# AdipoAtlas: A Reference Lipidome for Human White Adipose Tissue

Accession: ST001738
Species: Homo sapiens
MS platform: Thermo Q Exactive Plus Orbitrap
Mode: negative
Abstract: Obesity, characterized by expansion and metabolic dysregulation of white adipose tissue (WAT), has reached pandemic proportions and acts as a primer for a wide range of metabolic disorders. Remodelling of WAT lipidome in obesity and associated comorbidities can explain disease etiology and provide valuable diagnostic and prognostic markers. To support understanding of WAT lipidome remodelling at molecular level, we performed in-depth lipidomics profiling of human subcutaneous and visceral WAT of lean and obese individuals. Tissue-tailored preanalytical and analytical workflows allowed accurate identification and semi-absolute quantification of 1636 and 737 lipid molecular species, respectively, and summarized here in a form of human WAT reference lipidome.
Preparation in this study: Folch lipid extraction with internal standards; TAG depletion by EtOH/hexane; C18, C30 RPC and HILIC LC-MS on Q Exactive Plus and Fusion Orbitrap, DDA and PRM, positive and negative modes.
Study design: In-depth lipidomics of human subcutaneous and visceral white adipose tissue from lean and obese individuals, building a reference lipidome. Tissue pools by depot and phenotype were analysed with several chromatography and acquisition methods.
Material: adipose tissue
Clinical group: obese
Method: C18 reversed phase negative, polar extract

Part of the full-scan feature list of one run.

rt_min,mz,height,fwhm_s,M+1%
0.50,116.928,7.6e5,2,-
0.50,159.887,5.3e5,2,-
0.50,224.909,3.2e5,2,-
0.50,196.885,3.0e5,2,-
0.50,197.890,2.7e5,2,-
0.50,203.937,2.3e5,2,-
0.50,115.921,2.2e5,2,-
0.50,324.846,2.1e5,3,-
0.50,153.900,1.6e5,11,-
0.50,144.923,1.6e5,2,-
0.50,161.884,1.4e5,4,-
0.50,157.123,5.4e4,4,-
0.51,292.869,1.1e6,2,-
0.51,396.788,1.1e6,3,-
0.51,480.793,1.1e6,3,-
0.51,180.900,9.9e5,15,-
0.51,340.854,9.6e5,3,-
0.51,337.859,9.2e5,3,-
0.51,424.783,8.7e5,3,-
0.51,628.719,7.9e5,2,18
0.51,552.723,7.8e5,2,47
0.51,143.939,7.0e5,3,-
0.51,481.791,6.7e5,3,-
0.51,325.854,6.4e5,3,-
0.51,187.929,6.4e5,2,-
0.51,136.910,6.2e5,14,-
0.51,305.860,6.1e5,3,-
0.51,187.942,6.1e5,3,-
0.51,163.929,5.9e5,3,-
0.51,310.864,5.9e5,2,-
0.51,100.905,5.7e5,5,-
0.51,103.949,5.6e5,2,-
0.51,321.872,5.6e5,2,-
0.51,264.874,5.5e5,3,-
0.51,101.952,5.5e5,3,-
0.51,352.853,5.5e5,4,-
0.51,280.869,5.1e5,3,-
0.51,406.793,5.1e5,2,-
0.51,148.919,4.9e5,3,-
0.51,350.910,4.4e5,3,-
0.51,182.896,4.2e5,9,-
0.51,309.867,3.9e5,3,-
0.51,348.859,3.7e5,2,-
0.51,486.784,3.5e5,3,-
0.51,205.936,3.4e5,2,-
0.51,121.029,3.1e5,6,-
0.51,260.863,2.9e5,2,-
0.51,240.911,2.8e5,2,-
0.51,394.793,2.5e5,2,-
0.51,626.723,2.4e5,2,-
0.51,194.924,2.3e5,3,-
0.51,339.857,2.2e5,3,-
0.51,294.869,2.1e5,2,-
0.51,263.866,2.0e5,3,-
0.51,312.860,1.9e5,3,-
0.51,278.853,1.9e5,3,-
0.51,232.932,1.8e5,3,-
0.51,104.929,1.8e5,2,-
0.51,310.868,1.8e5,2,-
0.51,333.866,1.8e5,3,-
0.51,444.786,1.8e5,2,-
0.51,421.797,1.7e5,2,-
0.51,340.835,1.7e5,3,-
0.51,138.907,1.6e5,17,-
0.51,351.853,1.6e5,3,-
0.51,104.928,1.6e5,3,-
0.51,316.870,1.6e5,2,-
0.51,290.873,1.6e5,2,-
0.51,161.926,1.6e5,4,-
0.51,362.875,1.5e5,3,-
0.51,846.579,1.5e5,2,-
0.51,285.908,1.5e5,5,-
0.51,494.789,1.5e5,2,-
0.51,698.654,1.4e5,3,63
0.51,670.658,1.4e5,3,-
0.51,438.835,1.3e5,2,-
0.51,236.926,1.3e5,6,-
0.51,250.858,1.3e5,3,-
0.51,157.087,1.3e5,15,-
0.51,208.931,1.2e5,5,-
0.51,150.934,1.2e5,3,-
0.51,332.868,1.2e5,2,-
0.51,304.869,1.2e5,2,-
0.51,252.829,1.2e5,7,-
0.51,274.859,1.1e5,2,-
0.51,342.815,1.1e5,3,-
0.51,349.867,1.1e5,2,-
0.51,101.941,1.1e5,2,-
0.51,918.509,1.1e5,3,-
0.51,342.852,1.1e5,2,-
0.51,776.650,1.1e5,2,-
0.51,772.578,1.1e5,2,-
0.51,412.784,1.0e5,3,-
0.51,474.757,9.2e4,3,-
0.51,632.714,8.9e4,2,-
0.51,582.714,8.9e4,2,-
0.51,323.858,8.8e4,2,-
0.51,291.872,8.7e4,2,-
0.51,296.864,8.6e4,3,-
0.51,344.852,8.5e4,4,-
0.51,350.858,8.3e4,3,-
0.51,147.921,8.0e4,2,-
0.51,442.794,7.6e4,4,-
0.51,254.866,7.6e4,3,-
0.51,279.861,7.5e4,3,-
0.51,122.025,7.4e4,12,-
0.51,229.937,7.1e4,3,-
0.51,466.794,7.1e4,3,-
0.51,848.579,7.1e4,3,-
0.51,144.893,6.9e4,4,-
0.51,150.916,6.9e4,3,-
0.51,152.895,6.5e4,3,-
0.51,279.848,6.4e4,2,-
0.51,162.933,6.4e4,4,-
0.51,205.923,6.2e4,5,-
0.51,178.904,6.1e4,11,-
0.51,210.876,5.3e4,3,-
0.51,465.786,5.2e4,3,-
0.51,217.860,4.9e4,4,-
0.51,149.937,4.7e4,3,-
0.51,153.997,4.7e4,6,-
0.51,134.025,4.5e4,10,-
0.51,118.943,4.2e4,2,-
0.52,453.786,7.7e5,4,7
0.52,145.931,7.7e5,3,8
0.52,163.941,6.4e5,4,-
0.52,700.649,5.2e5,2,-
0.52,333.859,3.8e5,3,-
0.52,498.784,3.7e5,3,-
0.52,672.654,3.6e5,2,17
0.52,434.757,3.6e5,2,-
0.52,436.755,2.4e5,3,-
0.52,179.936,2.2e5,4,-
0.52,142.896,2.0e5,4,-
0.52,599.716,1.9e5,4,-
0.52,586.709,1.8e5,3,-
0.52,407.791,1.7e5,2,-
0.52,658.638,1.6e5,2,-
0.52,627.722,1.6e5,2,-
0.52,702.650,1.5e5,3,-
0.52,558.714,1.5e5,3,-
0.52,395.780,1.4e5,4,-
0.52,451.791,1.4e5,4,30
0.52,422.788,1.4e5,3,-
0.52,327.830,1.2e5,4,-
0.52,300.832,1.2e5,7,-
0.52,205.988,1.1e5,5,-
0.52,325.833,1.1e5,8,-
0.52,386.841,1.1e5,4,-
0.52,550.727,1.1e5,2,54
0.52,441.786,1.0e5,3,-
0.52,144.895,8.6e4,4,-
0.52,804.569,7.8e4,3,-
0.52,324.858,7.8e4,3,-
0.52,311.862,7.4e4,2,-
0.52,817.576,6.8e4,3,-
0.52,311.852,6.0e4,3,-
0.52,331.864,5.9e4,4,-
0.52,163.004,5.0e4,6,-
0.52,125.024,4.8e4,11,-
0.52,346.850,4.6e4,4,-
0.52,134.914,4.3e4,11,-
0.53,115.040,3.0e5,15,-
0.53,226.054,2.6e5,11,-
0.53,324.834,2.5e5,5,-
0.53,123.009,2.2e5,10,-
0.53,134.988,1.9e5,15,-
0.53,185.011,1.5e5,13,-
0.53,247.983,1.3e5,5,-
0.53,544.690,1.3e5,4,-
0.53,398.759,1.2e5,4,-
0.53,105.936,1.1e5,3,-
0.53,152.978,1.1e5,21,-
0.53,768.636,9.6e4,4,-
0.53,118.041,9.6e4,6,-
0.53,221.983,9.5e4,4,-
0.53,112.004,9.0e4,11,-
0.53,223.902,8.9e4,18,-
0.53,496.788,8.8e4,3,-
0.53,703.635,8.2e4,3,54
0.53,413.791,7.7e4,6,-
0.53,525.716,7.3e4,3,-
0.53,355.849,6.9e4,5,-
0.53,111.009,6.7e4,11,-
0.53,629.636,6.3e4,4,-
0.53,296.839,5.8e4,7,-
0.53,316.858,5.7e4,4,-
0.53,288.827,5.7e4,3,-
0.53,305.082,5.5e4,2,-
0.53,366.905,5.4e4,3,-
0.53,257.913,5.1e4,8,-
0.53,124.955,4.8e4,7,-
0.53,159.102,4.7e4,8,-
0.53,684.676,4.5e4,4,-
0.53,184.890,4.1e4,4,-
0.53,546.688,3.9e4,5,-
0.53,238.018,3.8e4,11,-
0.53,198.803,1.5e5,4,-
0.53,252.916,1.1e5,7,-
0.53,135.902,9.5e4,11,-
